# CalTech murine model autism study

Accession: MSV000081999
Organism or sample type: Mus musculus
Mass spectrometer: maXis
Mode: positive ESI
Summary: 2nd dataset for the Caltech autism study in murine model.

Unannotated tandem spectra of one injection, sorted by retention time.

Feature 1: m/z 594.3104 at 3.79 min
594.3124 999
592.7548 125
144.0103 121
204.0797 116
213.1220 116
354.1143 116
266.1512 114
231.0965 112
258.1062 112
591.3153 112
127.1244 110
217.1343 110
591.2903 105
592.3016 101

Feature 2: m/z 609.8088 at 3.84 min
223.1059 999
609.8021 621
465.2433 442
606.9950 422
251.1026 406
606.6553 398
213.1180 386
215.1381 358
245.1165 338
364.1869 302
178.0831 295
607.3217 279
600.8175 271
187.1430 255

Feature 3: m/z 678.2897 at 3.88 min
678.2949 999
147.0898 932
230.1116 186
293.1674 166
616.2323 160
485.8849 137
560.2492 130
359.1083 127
588.8015 123
664.2972 123
676.2869 123
391.6900 120
663.2883 117
205.0908 113

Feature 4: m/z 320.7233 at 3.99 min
143.1168 999
171.1117 524
244.1681 452
144.1217 217
166.0819 217
320.7222 197
147.1134 180
215.0217 174
245.1712 168
120.0819 133
130.0853 130
129.0949 116
318.1175 116
299.0055 113

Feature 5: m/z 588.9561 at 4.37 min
588.9568 999
129.1010 285
86.0930 215
226.1138 120
242.1503 101
217.0783 94
228.1373 84
401.1515 79
244.1269 75
546.4694 74
141.0998 73
215.1424 73
348.1824 71
110.0706 70

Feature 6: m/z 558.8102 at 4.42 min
558.8184 999
529.2932 675
130.0878 544
203.0991 391
555.7661 360
199.1135 301
175.1076 292
555.5046 266
284.1544 243
245.1264 220
556.9989 198
169.1316 189
168.1057 185
197.1372 185

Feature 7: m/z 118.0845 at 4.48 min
118.0834 999
115.0505 263
116.0505 111
77.0004 95
100.0773 92
98.9767 84

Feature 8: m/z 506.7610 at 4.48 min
506.7578 999
129.1033 361
244.1284 136
84.0799 128
104.0502 119
136.0717 90
132.0973 87
209.0876 83
215.1451 83
86.0977 74
240.1275 72
467.5210 72
248.0031 67
201.1249 66

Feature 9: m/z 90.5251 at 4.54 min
87.0028 999
77.9986 314
88.0061 114
79.0171 81
82.9941 81
86.9673 69
86.8665 57
79.0474 36

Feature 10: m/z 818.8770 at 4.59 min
818.8765 999
129.0988 439
120.0815 240
816.8722 196
226.1119 179
530.1952 179
704.8665 159
545.6022 142
248.1357 135
464.9592 132
722.1761 132
804.2222 132
800.2833 128
503.4955 125

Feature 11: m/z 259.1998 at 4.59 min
160.1313 999
259.2020 970
98.9704 239
137.9696 210
86.0954 205
189.0298 167
237.0278 158
116.9860 153
165.1390 148
146.1192 124
158.9957 124
174.9767 124
158.0940 120
185.1580 115

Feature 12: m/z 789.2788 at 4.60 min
464.1864 999
789.2775 892
357.1741 288
482.1898 267
345.1411 260
785.3616 191
345.1171 187
465.1799 184
756.7283 184
786.7177 173
130.0877 170
786.3875 160
333.1362 156
602.5337 149

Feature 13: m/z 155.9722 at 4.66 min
132.9558 999
155.9721 615
153.0769 267
150.9648 154
111.9841 145
139.0768 145
128.0158 127
146.0587 127
142.9500 122
143.9498 108
118.9165 99
148.9882 95
113.9609 86
110.0726 81

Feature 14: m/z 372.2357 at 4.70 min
372.2355 999
213.0722 277
207.1278 184
125.0950 179
133.1006 155
177.9575 151
321.9987 147
328.1437 135
370.1520 135
115.0364 130
167.0534 126
212.0925 126
325.8790 126
355.1657 122

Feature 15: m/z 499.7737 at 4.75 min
86.0950 999
129.1015 871
417.2453 801
159.0912 715
302.1656 608
237.1339 519
84.0782 355
186.1224 347
294.1545 267
350.2158 235
418.2533 221
421.2305 202
166.0601 187
217.0792 181

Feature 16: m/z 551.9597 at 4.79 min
159.0893 999
262.1166 704
245.0919 429
526.9431 418
551.9617 268
237.1320 259
132.0806 248
526.9857 235
187.0877 227
170.0587 224
527.6139 224
130.0618 221
129.0995 194
86.0929 183

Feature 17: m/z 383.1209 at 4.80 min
383.1217 999
372.1282 151
335.1559 122
318.7612 119
199.9643 116
358.0722 116
261.1054 112
255.9965 106
313.7986 106
149.0561 90
272.1389 90
281.0771 90
287.0296 90
380.9792 90

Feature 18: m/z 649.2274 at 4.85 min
649.2278 999
342.1470 816
325.1150 793
279.1151 483
343.1438 422
606.5176 272
299.0574 225
307.1069 220
545.3188 211
558.2966 206
646.3258 202
326.1341 197
313.1770 192
647.3777 192

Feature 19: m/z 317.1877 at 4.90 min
317.1885 999
196.1705 253
254.1558 202
299.1319 172
213.1973 139
202.8514 127
272.1597 124
159.1145 118
189.0353 112
237.1321 106
254.9929 103
266.1706 94
142.0260 91
214.2030 91

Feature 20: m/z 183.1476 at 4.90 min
156.1372 999
183.1498 658
141.9542 124
159.9710 105
151.0624 103
157.1408 96
140.0002 73
129.9914 69
166.0534 63
97.9637 61
175.0707 59
142.0530 54
155.9757 52
144.0203 50

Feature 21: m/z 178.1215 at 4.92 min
178.1236 999
119.0523 187
175.0511 100
125.0178 94
142.0146 87
159.0026 87
172.9547 87
133.0676 81
154.9406 81
110.9662 66
104.0532 59

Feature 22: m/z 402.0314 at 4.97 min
379.0141 999
361.0008 300
397.0369 297
281.0450 153
317.0775 153
259.0629 128
239.7772 114
215.9959 105
174.0891 97
300.0408 97
230.1290 92
268.0345 92
320.9875 89
380.0064 89

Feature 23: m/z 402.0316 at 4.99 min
379.0136 999
380.0132 181
361.0094 178
299.0458 174
281.0462 140
323.0848 89
397.2196 87
297.7055 85
360.9699 85
380.1226 83
355.1727 76
265.9363 74
321.1652 68
129.1265 66

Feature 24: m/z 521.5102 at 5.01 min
498.4856 999
507.5027 345
498.9952 331
489.9437 243
499.5050 215
129.1033 210
446.7378 205
252.1246 191
420.0825 187
281.1144 173
97.0237 168
414.9998 154
84.0444 149
379.2102 149

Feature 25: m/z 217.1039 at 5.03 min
217.1012 999
198.1437 161
206.0832 103
174.9511 100
192.9910 92
97.0654 83
194.9135 83
133.9243 75
210.9814 72
211.0069 69
156.0535 67
174.9675 64
175.9440 64
191.9928 64

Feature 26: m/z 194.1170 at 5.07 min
194.1186 999
189.0256 110
128.9891 106
179.9889 103
135.0486 100
133.0817 89
133.0990 82
169.9892 82
116.9834 69
168.9957 69
191.0348 65
154.9631 55

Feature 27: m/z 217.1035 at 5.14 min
217.1046 999
134.8836 175
146.9952 130
193.9800 115
199.0358 115
155.9996 112
186.0511 100
192.9394 94
132.0835 91
184.0194 91
201.0424 87
135.0010 78
151.9753 78
193.0047 75

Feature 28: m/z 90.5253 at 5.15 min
87.0034 999
77.9968 205
88.0216 125
82.9976 103

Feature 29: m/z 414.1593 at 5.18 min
293.1400 999
122.0244 915
254.1245 612
284.1392 538
412.1860 384
233.1159 301
275.1282 240
353.6514 189
239.1152 149
281.1288 137
261.1267 112
299.1375 109
86.0962 105
124.0161 105

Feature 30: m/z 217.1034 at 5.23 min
217.1022 999
160.9971 178
128.0610 169
174.9751 148
200.1977 148
176.0298 135
209.0285 135
135.0031 127
157.0648 127
193.0254 127
142.9518 110
117.0678 106
111.9803 102
173.9826 93
